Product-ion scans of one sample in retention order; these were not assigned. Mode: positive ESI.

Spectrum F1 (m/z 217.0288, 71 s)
Mz <- c(217.0293, 145.0332, 201.1470, 143.0397, 171.0623, 150.9744)
ab <- c(100, 21, 21, 16, 12, 10)

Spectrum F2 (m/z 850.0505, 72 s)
Mz <- c(807.9962, 850.0527, 189.0805, 699.9543, 734.9510, 326.1530, 524.9584, 328.9217, 469.9846, 727.5580, 289.9431, 299.9058, 392.0666, 675.9861, 693.9710, 734.1241, 527.9125, 265.0368, 249.0582, 586.9548, 809.0010, 813.2034, 809.9800, 683.9990)
ab <- c(100, 35, 15, 13, 12, 12, 12, 11, 11, 10, 9, 9, 8, 8, 8, 7, 7, 7, 7, 7, 6, 5, 5, 5)

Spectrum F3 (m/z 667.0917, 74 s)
Mz <- c(622.0196, 623.0275, 205.0969, 369.1793, 290.9305, 311.9455, 455.9896, 516.1104, 456.9861, 541.0012, 228.9037, 395.9615, 376.9874, 448.1342, 185.9767, 351.9540, 540.1327, 562.0573, 339.1697, 622.1825, 351.9812, 394.9742, 627.9993, 525.0275, 461.1419, 539.9008, 539.9974, 475.9477, 623.5225, 518.4242)
ab <- c(100, 38, 13, 11, 10, 10, 10, 9, 9, 9, 8, 8, 7, 7, 7, 7, 6, 6, 6, 6, 6, 6, 5, 5, 5, 5, 5, 4, 4, 3)

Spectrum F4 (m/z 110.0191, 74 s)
Mz <- c(98.5129, 77.9965, 90.5270, 110.0185, 89.5040)
ab <- c(100, 87, 48, 40, 28)

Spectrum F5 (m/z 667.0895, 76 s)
Mz <- c(622.0309, 623.0438, 540.0211, 245.0829, 457.9993, 638.9473, 558.0193, 291.9424, 388.9749, 541.0197, 619.1251, 455.9799, 453.0746, 646.9366, 385.2359, 228.1123, 462.0286, 652.1497, 249.0630, 536.1733, 413.9562)
ab <- c(100, 19, 16, 14, 13, 10, 10, 10, 9, 9, 9, 9, 7, 6, 6, 5, 5, 5, 4, 3, 2)

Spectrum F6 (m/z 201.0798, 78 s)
Mz <- c(201.0782, 158.9571, 165.1036, 104.0280, 176.9698, 170.9104, 175.1213, 98.0566, 158.0318)
ab <- c(100, 14, 14, 12, 11, 10, 10, 9, 7)

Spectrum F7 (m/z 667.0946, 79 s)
Mz <- c(622.0219, 496.9958, 250.1492, 339.1607, 442.1192, 623.0532, 624.0526, 331.9484, 503.0824, 558.0037, 624.0274, 515.1763, 349.9772, 377.0115, 623.0117, 468.2161, 373.9395, 625.0644, 284.8715, 627.3241, 623.4255)
ab <- c(100, 15, 14, 13, 12, 12, 11, 10, 9, 8, 8, 8, 7, 7, 7, 6, 6, 5, 5, 4, 3)

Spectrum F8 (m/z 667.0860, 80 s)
Mz <- c(622.0353, 475.9814, 339.1664, 623.0437, 393.9657, 592.1498, 177.0591, 175.1160, 291.9367, 400.0098, 167.0201, 622.3381, 621.9720, 624.0383, 309.9487, 361.1494, 520.9001, 393.7354, 622.6732)
ab <- c(100, 24, 22, 13, 12, 11, 11, 10, 10, 10, 9, 9, 9, 8, 7, 7, 6, 6, 3)

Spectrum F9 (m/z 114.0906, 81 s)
Mz <- c(114.0887, 114.1363, 113.9606)
ab <- c(100, 23, 4)

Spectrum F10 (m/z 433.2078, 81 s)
Mz <- c(188.0683, 228.1177, 206.1038, 205.0962, 115.0899, 245.1561, 229.1198, 342.0186, 210.9512, 132.0803, 291.1327, 391.7091, 228.1891)
ab <- c(100, 88, 36, 28, 19, 14, 14, 14, 13, 9, 5, 4, 3)

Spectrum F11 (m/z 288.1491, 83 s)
Mz <- c(288.1463, 116.0706, 185.1253, 166.9804, 199.0819, 165.0567, 185.1620, 159.0754, 261.0544, 188.0653, 251.1187, 215.0649, 186.1251, 141.0602)
ab <- c(100, 53, 34, 24, 23, 21, 20, 19, 18, 16, 15, 14, 6, 3)

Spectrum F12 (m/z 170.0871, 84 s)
Mz <- c(165.0539, 135.0414, 166.0633, 143.1130, 115.0933, 109.0643, 130.1029, 157.1075, 91.0518)
ab <- c(100, 10, 9, 5, 4, 3, 3, 3, 2)

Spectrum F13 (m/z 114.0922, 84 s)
Mz <- c(114.0892, 113.0558, 113.0939, 113.9499)
ab <- c(100, 20, 5, 3)

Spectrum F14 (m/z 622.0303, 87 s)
Mz <- c(622.0282, 393.9696, 540.0031, 206.9737, 477.9863, 353.9540, 289.9471, 229.9195, 459.9756, 232.9268, 415.9609, 292.9241, 308.0617, 455.9897, 269.9378, 329.9565, 330.0136, 225.9293, 274.9402, 289.9222, 361.1521, 419.1766, 311.9341, 382.1407, 541.0411, 267.9383, 414.9654, 512.1786, 349.9512, 413.9722, 382.4021, 376.9526, 558.0507, 250.9061, 558.0190)
ab <- c(100, 13, 6, 6, 6, 5, 5, 5, 5, 5, 4, 4, 4, 4, 4, 4, 4, 3, 3, 3, 3, 3, 3, 3, 3, 3, 3, 3, 2, 2, 2, 1, 1, 1, 1)

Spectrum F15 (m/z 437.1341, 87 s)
Mz <- c(339.1648, 175.1157, 340.1653, 317.1156, 227.0835, 371.9170, 183.0384, 341.0826, 228.1174, 379.2609, 417.2796, 229.0336, 342.6755)
ab <- c(100, 56, 22, 19, 17, 14, 12, 10, 10, 8, 7, 7, 3)

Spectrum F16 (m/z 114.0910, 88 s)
Mz <- c(114.0911, 114.0513, 114.3590)
ab <- c(100, 11, 3)

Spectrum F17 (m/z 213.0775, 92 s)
Mz <- c(121.0271, 195.0605, 213.0741, 131.9518, 136.9279, 144.9992, 84.9592, 149.9416, 172.9545)
ab <- c(100, 18, 16, 10, 10, 10, 9, 5, 5)

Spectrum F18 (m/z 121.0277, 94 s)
Mz <- c(121.0289, 111.0487, 91.0545)
ab <- c(100, 11, 7)

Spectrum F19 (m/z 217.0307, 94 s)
Mz <- c(217.0289, 173.1076, 85.1046, 173.0349, 184.1008, 121.0263, 118.0424, 143.0374, 211.0939, 147.9892, 194.9438)
ab <- c(100, 19, 12, 11, 10, 9, 8, 8, 8, 5, 3)

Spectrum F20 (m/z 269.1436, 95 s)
Mz <- c(187.1208, 143.1285, 158.0867, 139.0354, 165.9814, 136.0756, 197.1327, 208.0959, 235.1217, 171.0773, 229.1121, 209.1021, 253.1278, 189.9406, 251.1938, 262.1433, 126.1015, 195.0405, 231.2344, 252.0016)
ab <- c(100, 38, 26, 24, 22, 21, 20, 18, 17, 15, 15, 12, 12, 12, 11, 11, 9, 8, 3, 3)

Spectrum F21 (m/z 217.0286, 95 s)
Mz <- c(217.0279, 143.0359, 173.1086, 120.0366, 144.0763, 145.0737, 141.0062, 172.0918)
ab <- c(100, 18, 15, 9, 6, 6, 5, 4)

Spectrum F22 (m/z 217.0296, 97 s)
Mz <- c(217.0284, 171.0961, 202.0635, 174.1092, 154.0590, 198.1280, 144.0814, 151.0118, 199.1193, 173.0801, 199.0001, 173.1049)
ab <- c(100, 7, 6, 6, 6, 5, 5, 5, 5, 4, 4, 2)

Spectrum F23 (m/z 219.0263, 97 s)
Mz <- c(219.0296, 174.1074, 140.9934, 192.1170, 145.0760, 192.2071)
ab <- c(100, 14, 14, 10, 7, 3)

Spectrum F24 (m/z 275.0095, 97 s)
Mz <- c(251.9956, 252.9948, 189.9958, 216.9744, 228.9777, 139.0503, 220.9676, 208.0040, 233.9909, 185.1284, 234.9593, 148.9796, 194.9978, 186.0526, 198.9673, 180.0028, 201.0868, 273.2142, 251.0016, 172.0926)
ab <- c(100, 42, 37, 35, 35, 34, 34, 33, 32, 27, 26, 24, 24, 22, 21, 20, 19, 16, 14, 8)

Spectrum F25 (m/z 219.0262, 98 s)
Mz <- c(219.0254, 130.0639, 154.9917, 192.1473)
ab <- c(100, 8, 8, 6)

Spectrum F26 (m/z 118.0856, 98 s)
Mz <- c(118.0849, 118.1526, 118.1907, 118.3575)
ab <- c(100, 4, 4, 2)

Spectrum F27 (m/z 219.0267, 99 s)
Mz <- c(219.0247, 217.0988, 177.0027, 74.9987, 181.0533, 182.0535)
ab <- c(100, 8, 8, 8, 7, 7)

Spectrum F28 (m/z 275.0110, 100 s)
Mz <- c(251.9963, 208.0091, 233.9837, 211.1395, 189.9934, 172.0944, 257.2469, 139.0380, 210.9576, 104.0061, 270.0336, 166.9825, 273.1989, 273.1231, 273.1609, 118.0405, 188.0935, 233.9625, 140.9634, 257.0341, 259.1126, 152.9502, 136.8185)
ab <- c(100, 74, 65, 52, 48, 43, 43, 42, 41, 40, 34, 33, 31, 30, 28, 25, 25, 24, 23, 23, 23, 20, 9)

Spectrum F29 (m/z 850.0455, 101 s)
Mz <- c(808.0017, 850.0490, 675.9854, 848.0553, 809.0093, 655.8891, 808.0986, 265.0117, 297.9301, 696.0005, 777.0413, 228.1152, 563.9841, 675.9318, 635.1198, 812.1935, 265.1158, 446.1617, 680.0899, 431.9524, 223.0896, 540.0268, 220.1167, 412.9249, 375.3630, 543.9642, 764.3298, 636.9127, 602.9343, 643.1115, 662.9250, 593.9957, 771.0641, 811.3594, 243.0831, 662.8209)
ab <- c(100, 26, 24, 22, 21, 15, 13, 13, 12, 12, 12, 12, 11, 11, 11, 11, 10, 10, 10, 10, 9, 9, 9, 9, 9, 9, 9, 9, 8, 8, 8, 7, 7, 7, 7, 6)

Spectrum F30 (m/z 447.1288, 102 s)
Mz <- c(235.0508, 389.0551, 236.0569, 306.8756, 173.1033, 243.0869, 377.1783, 170.0855, 395.3982, 340.0125, 218.0995, 341.0034, 394.0344, 263.8766)
ab <- c(100, 22, 17, 16, 15, 15, 11, 11, 11, 9, 8, 8, 6, 4)

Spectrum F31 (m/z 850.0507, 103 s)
Mz <- c(808.0051, 809.0002, 212.9223, 504.1416, 638.0776, 451.9453, 429.9393, 672.9158, 454.9285, 534.1071, 228.1181, 334.8141, 319.9256, 823.3695, 584.9498, 313.0443, 611.0898, 403.9054, 750.1992, 553.7381, 527.0084, 267.0001, 728.8845, 562.1299, 339.1834, 563.9654, 724.8110, 208.1000, 226.0993, 556.3309)
ab <- c(100, 31, 28, 23, 21, 20, 19, 18, 17, 17, 16, 16, 16, 15, 15, 12, 12, 11, 11, 10, 10, 9, 9, 7, 6, 6, 6, 5, 5, 4)

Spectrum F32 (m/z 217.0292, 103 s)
Mz <- c(217.0287, 173.1052, 199.0903, 143.0352, 171.0938, 144.0897, 203.0727, 198.1178, 145.0746, 121.0287, 144.0407, 131.9966, 159.0918, 130.0614)
ab <- c(100, 11, 5, 4, 4, 3, 2, 2, 2, 2, 2, 1, 1, 1)

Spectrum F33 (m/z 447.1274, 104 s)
Mz <- c(235.0587, 217.1003, 261.1374, 276.0768, 340.0058, 136.9358, 304.9698, 282.1233, 287.0374, 237.0479, 357.1565, 430.1562)
ab <- c(100, 28, 18, 14, 11, 8, 8, 7, 6, 4, 2, 2)

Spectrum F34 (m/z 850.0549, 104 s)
Mz <- c(808.0039, 808.9950, 267.9989, 810.0036, 455.8815, 652.8455, 92.0660, 790.8638, 229.1143, 226.0971, 649.8310, 317.9347, 723.8454, 523.9469, 675.9881, 289.1602, 235.0728, 635.1103, 693.9915, 327.8942, 235.9179)
ab <- c(100, 22, 19, 18, 16, 15, 14, 13, 13, 12, 12, 11, 10, 10, 10, 9, 8, 8, 7, 5, 4)

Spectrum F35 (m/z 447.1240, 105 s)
Mz <- c(235.0567, 173.1008, 171.1108, 236.0577, 387.3303, 212.0341, 276.0836, 332.7986, 348.0271, 276.0525, 417.9786)
ab <- c(100, 11, 11, 9, 7, 6, 5, 4, 4, 4, 3)

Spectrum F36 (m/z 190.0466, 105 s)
Mz <- c(190.0494, 146.0862, 171.0960, 144.0534, 147.0389, 102.0099, 162.0524, 167.9748)
ab <- c(100, 31, 30, 28, 27, 20, 19, 15)

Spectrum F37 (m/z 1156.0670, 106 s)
Mz <- c(235.0581, 943.9902, 944.0549, 577.7227, 228.1172, 217.0923, 236.0648, 374.0197, 219.1012, 208.1476, 637.4486, 880.6716, 944.9826, 214.1071, 798.7316, 181.0562, 542.2244, 923.0195, 801.9243, 302.9745, 854.4946, 503.2795, 921.9995, 906.8968, 944.3799, 505.5784, 766.9393)
ab <- c(100, 82, 34, 28, 22, 21, 21, 17, 16, 15, 15, 13, 13, 12, 12, 12, 12, 11, 11, 11, 10, 9, 8, 8, 5, 4, 3)

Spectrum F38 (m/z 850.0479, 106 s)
Mz <- c(808.0109, 809.0015, 360.9511, 451.9538, 299.9445, 319.9357, 470.0284, 536.6549, 810.9935, 197.1171, 563.9886, 517.8193, 347.0555, 824.9800, 391.9385, 656.9810, 339.9467, 471.9595, 249.1628, 655.9903, 317.9392, 240.8330, 675.9760, 807.9260, 634.5196, 613.9269, 490.2638, 450.0576, 677.9925, 798.8467, 805.9843, 385.9112, 806.3782, 810.3773, 412.2596)
ab <- c(100, 20, 19, 17, 17, 17, 16, 16, 16, 15, 13, 13, 13, 12, 12, 11, 11, 11, 10, 10, 10, 9, 9, 9, 9, 9, 9, 8, 8, 7, 6, 4, 4, 4, 4)

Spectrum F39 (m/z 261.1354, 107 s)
Mz <- c(244.1192, 126.0923, 170.9334, 109.0276, 144.0781, 188.0196, 165.0674, 173.9963)
ab <- c(100, 92, 92, 80, 74, 71, 64, 25)

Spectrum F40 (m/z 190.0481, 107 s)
Mz <- c(190.0497, 162.0530, 173.0681, 172.0327, 153.0958)
ab <- c(100, 65, 32, 24, 8)

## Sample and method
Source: Homo sapiens
Instrument: maXis
Preparation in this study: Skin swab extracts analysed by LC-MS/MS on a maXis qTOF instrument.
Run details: material: skin swab extract
Study: skin swabs
